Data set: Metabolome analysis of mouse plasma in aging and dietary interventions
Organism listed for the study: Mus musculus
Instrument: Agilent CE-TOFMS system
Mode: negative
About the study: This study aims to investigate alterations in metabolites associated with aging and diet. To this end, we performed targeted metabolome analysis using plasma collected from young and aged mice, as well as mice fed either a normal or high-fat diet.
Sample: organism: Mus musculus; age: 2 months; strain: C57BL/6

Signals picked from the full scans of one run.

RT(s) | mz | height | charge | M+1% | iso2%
1358 | 60.790 | 2.8e3 | - | - | -
1358 | 91.037 | 2.4e3 | - | - | -
1358 | 77.023 | 2.0e3 | - | - | -
1358 | 106.021 | 1.8e3 | - | - | -
1358 | 118.501 | 1.8e3 | - | - | -
1358 | 118.932 | 1.7e3 | - | - | -
1358 | 121.560 | 1.6e3 | - | - | -
1359 | 75.980 | 2.3e3 | - | - | -
1359 | 118.970 | 1.6e3 | - | - | -
1360 | 144.995 | 2.5e3 | - | - | -
1360 | 118.311 | 1.8e3 | - | - | -
1361 | 123.993 | 1.6e3 | - | - | -
1361 | 61.773 | 1.4e3 | - | - | -
1361 | 118.406 | 1.8e3 | - | - | -
1361 | 121.913 | 1.4e3 | - | - | -
1361 | 61.920 | 1.3e3 | - | - | -
1362 | 60.577 | 3.4e3 | - | - | -
1362 | 124.035 | 1.6e3 | - | - | -
1363 | 58.731 | 4.1e3 | - | - | -
1363 | 118.824 | 1.7e3 | - | - | -
1363 | 60.166 | 6.9e3 | - | - | -
1363 | 61.495 | 1.7e3 | - | - | -
1363 | 118.920 | 1.7e3 | - | - | -
1365 | 60.509 | 4.1e3 | - | - | -
1365 | 60.935 | 2.5e3 | - | - | -
1365 | 60.958 | 2.5e3 | - | - | -
1365 | 121.650 | 1.6e3 | - | - | -
1366 | 58.749 | 4.2e3 | - | - | -
1366 | 92.336 | 3.1e3 | - | - | -
1366 | 72.995 | 1.6e3 | - | - | -
1367 | 61.262 | 2.1e3 | - | - | -
1367 | 92.514 | 2.0e3 | - | - | -
1367 | 121.380 | 2.0e3 | - | - | -
1367 | 62.027 | 2.3e3 | - | - | -
1368 | 118.122 | 1.8e3 | - | - | -
1369 | 58.713 | 4.1e3 | - | - | -
1369 | 89.027 | 1.5e3 | - | - | -
1369 | 60.713 | 3.1e3 | - | - | -
1369 | 123.993 | 1.7e3 | - | - | -
1369 | 61.641 | 1.7e3 | - | - | -
1371 | 120.919 | 2.4e3 | - | - | -
1371 | 60.184 | 6.7e3 | - | - | -
1371 | 118.463 | 1.8e3 | - | - | -
1373 | 121.175 | 2.4e3 | - | - | -
1373 | 150.047 | 1.6e3 | - | - | -
1373 | 61.733 | 1.5e3 | - | - | -
1373 | 60.753 | 3.1e3 | - | - | -
1373 | 118.812 | 1.7e3 | - | - | -
1373 | 89.024 | 1.3e3 | - | - | -
1374 | 121.342 | 2.0e3 | - | - | -
1375 | 60.572 | 3.5e3 | - | - | -
1375 | 60.166 | 6.6e3 | - | - | -
1375 | 118.615 | 1.8e3 | - | - | -
1375 | 118.248 | 1.8e3 | - | - | -
1375 | 682.023 | 1.5e3 | - | - | -
1377 | 60.645 | 3.3e3 | - | - | -
1378 | 58.971 | 4.4e3 | - | - | -
1379 | 144.991 | 2.6e3 | - | - | -
1379 | 60.201 | 6.5e3 | - | - | -
1380 | 60.400 | 4.5e3 | - | - | -
1380 | 60.953 | 2.5e3 | - | - | -
1381 | 62.027 | 2.2e3 | - | - | -
1381 | 124.039 | 1.5e3 | - | - | -
1381 | 66.001 | 1.4e3 | - | - | -
1382 | 120.990 | 2.3e3 | - | - | -
1382 | 118.964 | 1.6e3 | - | - | -
1382 | 121.573 | 1.6e3 | - | - | -
1383 | 119.898 | 7.0e3 | - | - | -
1384 | 121.278 | 2.2e3 | - | - | -
1384 | 89.026 | 1.3e3 | - | - | -
1384 | 92.313 | 3.1e3 | - | - | -
1384 | 144.995 | 2.4e3 | - | - | -
1386 | 92.223 | 4.3e3 | - | - | -
1386 | 106.025 | 2.2e3 | - | - | -
1386 | 123.992 | 1.8e3 | - | - | -
1386 | 58.941 | 4.5e3 | - | - | -
1386 | 58.775 | 4.0e3 | - | - | -
1386 | 58.918 | 4.0e3 | - | - | -
1386 | 73.030 | 1.4e3 | - | - | -
1386 | 77.022 | 1.3e3 | - | - | -
1387 | 59.895 | 8.0e3 | - | - | -
1387 | 118.564 | 1.9e3 | - | - | -
1387 | 118.034 | 1.8e3 | - | - | -
1387 | 121.720 | 1.7e3 | - | - | -
1388 | 61.577 | 1.7e3 | - | - | -
1389 | 120.990 | 2.4e3 | - | - | -
1389 | 61.499 | 1.8e3 | - | - | -
1389 | 150.047 | 1.5e3 | - | - | -
1390 | 58.864 | 4.1e3 | - | - | -
1390 | 60.708 | 3.1e3 | - | - | -
1390 | 118.154 | 2.2e3 | - | - | -
1390 | 121.585 | 1.7e3 | - | - | -
1390 | 121.816 | 1.4e3 | - | - | -
1390 | 58.905 | 4.0e3 | - | - | -
1391 | 60.908 | 2.7e3 | - | - | -
1392 | 92.335 | 3.1e3 | - | - | -
1392 | 60.229 | 6.2e3 | - | - | -
1392 | 94.016 | 4.8e3 | - | - | -
1392 | 58.686 | 4.1e3 | - | - | -
1392 | 61.089 | 2.8e3 | - | - | -
